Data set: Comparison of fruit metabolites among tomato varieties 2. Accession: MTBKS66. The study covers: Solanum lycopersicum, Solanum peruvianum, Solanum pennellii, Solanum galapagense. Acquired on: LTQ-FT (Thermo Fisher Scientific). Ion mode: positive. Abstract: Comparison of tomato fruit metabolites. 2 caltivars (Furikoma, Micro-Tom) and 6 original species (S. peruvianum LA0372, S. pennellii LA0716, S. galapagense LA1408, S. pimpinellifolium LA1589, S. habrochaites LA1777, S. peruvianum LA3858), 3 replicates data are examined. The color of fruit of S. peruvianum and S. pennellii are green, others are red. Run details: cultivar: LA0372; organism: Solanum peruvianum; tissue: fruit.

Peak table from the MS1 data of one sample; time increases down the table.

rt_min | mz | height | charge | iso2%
16.47 | 235.180 | 2.9e5 | 1 | -
16.50 | 444.150 | 7.4e4 | - | -
16.57 | 538.212 | 3.1e5 | - | -
16.57 | 521.186 | 7.7e4 | - | -
16.60 | 727.327 | 1.4e5 | - | -
16.62 | 207.149 | 2.0e6 | 1 | -
16.65 | 207.149 | 2.7e6 | 1 | -
16.65 | 413.290 | 4.8e5 | - | -
16.65 | 639.311 | 1.3e5 | - | -
16.68 | 208.152 | 3.3e5 | - | -
16.68 | 403.196 | 1.7e5 | - | -
16.68 | 441.322 | 7.5e4 | - | -
16.77 | 299.112 | 3.8e5 | 1 | -
16.77 | 343.102 | 1.6e5 | 1 | -
16.80 | 343.102 | 1.2e5 | 1 | -
16.83 | 411.149 | 2.4e5 | 1 | -
16.89 | 204.087 | 1.6e5 | - | -
17.01 | 235.180 | 3.1e5 | 1 | -
17.01 | 380.033 | 8.9e4 | - | -
17.08 | 315.107 | 2.9e5 | 1 | -
17.08 | 174.149 | 9.8e4 | - | -
17.11 | 376.038 | 3.5e5 | - | -
17.11 | 235.180 | 2.9e5 | 1 | -
17.14 | 315.108 | 1.7e5 | 1 | -
17.14 | 380.032 | 9.9e4 | 1 | -
17.18 | 272.095 | 1.6e5 | - | -
17.21 | 345.118 | 2.2e5 | - | -
17.21 | 757.220 | 1.3e5 | - | -
17.28 | 235.181 | 3.0e5 | - | -
17.31 | 549.254 | 7.2e5 | 1 | 3
17.31 | 549.246 | 1.0e5 | 1 | -
17.34 | 343.102 | 3.3e5 | - | -
17.38 | 376.038 | 3.3e5 | - | -
17.41 | 378.035 | 3.4e5 | - | -
17.48 | 235.181 | 3.1e5 | - | -
17.48 | 344.134 | 1.0e5 | - | -
17.58 | 487.192 | 6.2e5 | 1 | -
17.58 | 235.180 | 3.2e5 | 1 | -
17.58 | 487.186 | 9.1e4 | - | -
17.58 | 504.219 | 7.4e4 | - | -
17.65 | 376.038 | 3.4e5 | - | -
17.65 | 329.123 | 7.9e4 | - | -
17.68 | 380.032 | 9.4e4 | - | -
17.81 | 355.102 | 2.6e6 | 1 | 1
17.81 | 235.181 | 2.8e5 | - | -
17.81 | 372.129 | 8.6e4 | - | -
17.84 | 356.106 | 3.9e5 | 1 | -
17.84 | 329.123 | 8.5e4 | - | -
17.84 | 726.225 | 7.0e4 | - | -
17.87 | 355.103 | 2.4e6 | 1 | 2
17.87 | 376.039 | 2.9e5 | - | -
17.95 | 857.416 | 7.3e4 | 1 | -
18.01 | 374.145 | 7.7e4 | - | -
18.01 | 549.254 | 7.7e4 | 1 | -
18.10 | 554.245 | 1.2e5 | - | -
18.13 | 949.261 | 5.1e5 | 1 | 14
18.19 | 343.103 | 1.6e5 | - | -
18.19 | 505.134 | 9.7e4 | - | -
18.26 | 447.186 | 3.3e5 | 1 | -
18.26 | 464.213 | 2.5e5 | 1 | -
18.35 | 359.134 | 8.1e4 | - | -
18.42 | 814.461 | 7.0e5 | 1 | -
18.42 | 635.808 | 6.2e5 | 2 | -
18.42 | 1270.617 | 2.7e5 | - | -
18.42 | 457.157 | 9.0e4 | - | -
18.45 | 387.202 | 4.6e5 | 1 | -
18.49 | 919.253 | 2.0e5 | 1 | -
18.49 | 540.765 | 9.8e4 | - | -
18.49 | 624.376 | 9.7e4 | - | -
18.52 | 355.102 | 8.4e4 | - | -
18.55 | 376.038 | 3.5e5 | - | -
18.55 | 329.123 | 8.2e4 | - | -
18.58 | 378.035 | 3.5e5 | - | -
18.58 | 355.103 | 1.8e5 | - | -
18.58 | 387.203 | 1.7e5 | - | -
18.58 | 325.140 | 1.1e5 | - | -
18.61 | 445.135 | 1.5e5 | 1 | -
18.65 | 387.201 | 3.4e5 | - | -
18.74 | 1080.488 | 7.2e4 | 1 | -
18.77 | 540.765 | 1.1e6 | 2 | -
18.77 | 624.375 | 8.7e5 | 1 | 4
18.77 | 1080.525 | 6.9e5 | 1 | 16
18.77 | 457.156 | 1.5e5 | 1 | -
18.77 | 540.756 | 1.4e5 | 2 | -
18.77 | 549.279 | 1.3e5 | 2 | -
18.80 | 963.280 | 7.9e4 | 1 | -
18.86 | 378.035 | 3.8e5 | - | -
18.86 | 235.181 | 3.5e5 | 1 | -
18.90 | 376.039 | 3.9e5 | - | -
18.90 | 810.418 | 2.3e5 | 2 | -
18.90 | 380.033 | 1.1e5 | - | -
18.90 | 457.229 | 8.1e4 | - | -
19.01 | 695.365 | 3.1e6 | 1 | 7
19.01 | 492.188 | 2.0e5 | 1 | -
19.01 | 348.688 | 1.4e5 | - | -
19.01 | 280.122 | 9.4e4 | - | -
19.04 | 743.206 | 2.7e5 | 1 | -
19.07 | 814.462 | 7.6e4 | - | -
19.07 | 635.809 | 7.4e4 | - | -
19.09 | 417.177 | 2.1e5 | - | -
